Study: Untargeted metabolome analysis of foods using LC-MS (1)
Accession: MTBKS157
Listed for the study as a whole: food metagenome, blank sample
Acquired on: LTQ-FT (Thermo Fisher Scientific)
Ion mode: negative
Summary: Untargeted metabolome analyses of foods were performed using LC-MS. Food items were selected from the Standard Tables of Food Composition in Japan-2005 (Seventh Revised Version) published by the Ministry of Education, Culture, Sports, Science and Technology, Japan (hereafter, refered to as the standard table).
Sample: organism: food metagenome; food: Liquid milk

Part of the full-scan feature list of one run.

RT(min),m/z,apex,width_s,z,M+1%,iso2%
45.61,424.932,1.8e3,22,-,-,-
45.66,1409.749,6.2e3,13,-,-,-
45.66,1409.546,6.1e3,13,-,-,-
45.66,1409.347,3.4e3,18,2,116,-
45.66,1409.446,3.1e3,16,2,97,-
45.66,613.782,2.8e3,18,-,-,-
45.66,1414.350,2.7e3,18,-,-,-
45.66,1414.249,2.3e3,13,-,-,-
45.66,1410.150,2.1e3,18,-,-,-
45.66,1410.048,2.0e3,23,-,-,-
45.72,1092.632,8.4e3,17,1,69,20
45.72,1145.065,7.1e3,14,2,123,-
45.72,1409.651,5.5e3,20,-,-,-
45.72,1395.010,3.5e3,17,1,54,-
45.72,1281.313,1.8e3,14,-,-,-
45.83,776.405,7.9e3,17,1,34,7
45.89,1336.676,2.1e4,14,1,65,27
45.89,667.842,4.0e3,14,-,-,-
45.95,1159.087,1.3e4,15,2,115,-
45.95,184.097,5.9e3,26,1,12,-
45.95,364.158,2.7e3,18,-,-,-
45.95,369.200,1.8e3,18,-,-,-
46.01,184.097,8.1e3,26,1,8,-
46.01,1365.087,2.4e3,11,2,150,-
46.01,819.421,2.2e3,15,2,75,-
46.08,1149.888,2.2e3,15,3,187,-
46.45,803.394,4.3e3,17,1,49,-
46.45,194.045,4.0e3,24,1,11,-
46.56,194.045,3.6e3,24,1,12,-
46.56,690.469,2.7e3,26,-,-,-
46.56,613.754,2.5e3,27,-,-,-
46.56,789.104,2.0e3,20,-,-,-
46.61,636.294,1.1e4,20,1,33,7
46.67,1095.067,3.4e3,13,1,35,-
46.67,1095.569,2.0e3,13,-,-,-
46.73,833.424,1.8e4,13,1,42,10
46.73,179.055,1.8e3,26,-,-,-
46.84,1088.551,2.2e3,12,-,-,-
46.89,1250.884,5.3e3,12,-,-,-
46.89,1251.552,5.0e3,12,-,-,-
46.93,1251.217,5.4e3,14,-,-,-
46.98,1385.001,9.1e3,15,-,-,-
46.98,1102.599,8.3e3,10,-,-,-
46.98,1280.151,4.2e3,15,-,-,-
47.02,552.420,1.4e4,12,-,-,-
47.02,460.352,8.7e3,12,-,-,-
47.02,746.341,6.2e3,12,-,-,-
47.02,613.777,3.1e3,20,-,-,-
47.06,690.516,2.1e4,12,-,-,-
47.06,789.156,1.6e4,10,-,-,-
47.06,1388.266,1.2e4,10,-,-,-
47.06,920.673,7.8e3,10,-,-,-
47.06,451.068,3.7e3,12,-,-,-
47.10,613.770,1.5e4,22,-,-,-
47.10,789.123,1.1e4,10,-,-,-
47.10,552.393,9.2e3,20,-,-,-
47.10,1384.864,7.5e3,24,-,-,-
47.10,954.841,4.9e3,12,-,-,-
47.14,424.945,1.3e4,45,-,-,-
47.14,502.203,8.2e3,17,-,-,-
47.18,552.409,1.8e4,17,-,-,-
47.18,1388.198,1.7e4,12,-,-,-
47.18,1379.266,1.4e4,29,-,-,-
47.18,560.755,1.1e4,55,-,-,-
47.18,1385.391,9.1e3,22,-,-,-
47.18,448.257,7.9e3,24,-,-,-
47.18,368.279,6.7e3,26,-,-,-
47.18,1480.697,5.7e3,19,-,-,-
47.18,1484.210,5.0e3,14,-,-,-
47.22,1380.937,2.1e4,17,-,-,-
47.22,394.577,2.1e4,12,-,-,-
47.22,424.928,2.0e4,10,-,-,-
47.22,1440.681,1.7e4,12,2,91,-
47.22,1358.826,1.6e4,17,-,-,-
47.22,1348.903,1.6e4,17,-,-,-
47.22,518.834,1.6e4,50,-,-,-
47.22,1444.053,1.5e4,12,-,-,-
47.22,671.959,1.5e4,29,-,-,-
47.22,1353.979,1.5e4,12,-,-,-
47.22,615.789,1.5e4,50,-,-,-
47.22,394.583,1.5e4,33,-,-,-
47.22,1358.701,1.4e4,17,-,-,-
47.22,1440.936,1.4e4,17,-,-,-
47.22,920.655,1.3e4,10,-,-,-
47.22,674.478,1.2e4,48,-,-,-
47.22,518.087,1.2e4,52,-,-,-
47.22,482.098,1.2e4,29,-,-,-
47.22,966.112,1.2e4,52,-,-,-
47.22,1441.002,1.1e4,19,-,-,-
47.22,424.933,1.1e4,24,-,-,-
47.22,841.118,1.1e4,26,-,-,-
47.22,1441.056,1.1e4,17,-,-,-
47.22,1355.995,1.1e4,17,-,-,-
47.22,517.342,1.0e4,26,-,-,-
47.22,1381.864,9.6e3,17,-,-,-
47.22,460.343,9.0e3,12,-,-,-
47.22,1110.621,8.6e3,17,-,-,-
47.22,368.272,8.5e3,10,-,-,-
47.22,960.951,8.1e3,43,-,-,-
47.22,1444.125,8.1e3,14,-,-,-
